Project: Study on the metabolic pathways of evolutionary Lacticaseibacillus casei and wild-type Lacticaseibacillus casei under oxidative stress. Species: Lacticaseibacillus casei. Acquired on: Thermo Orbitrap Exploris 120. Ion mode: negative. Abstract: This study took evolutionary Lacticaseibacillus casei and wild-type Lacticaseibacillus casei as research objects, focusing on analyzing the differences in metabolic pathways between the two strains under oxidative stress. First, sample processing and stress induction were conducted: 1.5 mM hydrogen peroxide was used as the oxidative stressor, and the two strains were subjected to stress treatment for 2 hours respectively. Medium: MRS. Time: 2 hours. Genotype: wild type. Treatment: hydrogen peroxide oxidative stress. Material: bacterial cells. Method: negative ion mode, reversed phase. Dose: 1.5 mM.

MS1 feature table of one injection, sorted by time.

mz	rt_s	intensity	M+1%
198.9086	45	6.4e5	-
254.8657	45	5.6e5	-
298.1147	45	4.9e5	-
614.9991	45	4.9e5	-
226.9182	45	4.4e5	-
126.9051	46	2.9e6	-
97.9595	46	2.3e6	-
293.0187	46	1.7e6	-
601.1302	46	1.2e6	25
279.0381	46	1.0e6	-
763.1837	46	9.7e5	-
330.8702	46	9.3e5	-
218.9147	46	8.2e5	-
234.8803	46	7.2e5	-
399.0465	46	6.8e5	-
174.0409	46	6.6e5	-
114.0278	46	5.1e5	-
426.0224	46	1.2e6	-
238.8918	46	1.1e6	-
378.0721	46	8.6e5	-
406.0659	46	5.7e5	-
304.9822	46	4.4e5	-
379.0689	46	2.7e6	18
218.9053	46	1.9e6	-
336.8581	46	1.8e6	-
314.8864	46	7.5e5	-
279.9082	46	4.4e5	-
131.0351	47	1.9e6	-
338.9888	47	1.4e6	-
341.9096	47	1.0e6	-
196.9326	47	9.5e5	-
395.0641	47	7.6e5	-
210.9921	47	4.8e5	-
279.0195	47	4.6e5	-
278.8801	47	4.5e5	-
364.0554	47	4.2e5	-
248.8473	47	3.9e5	-
196.9235	47	2.2e6	-
369.0379	47	1.3e6	-
352.8314	47	1.2e6	-
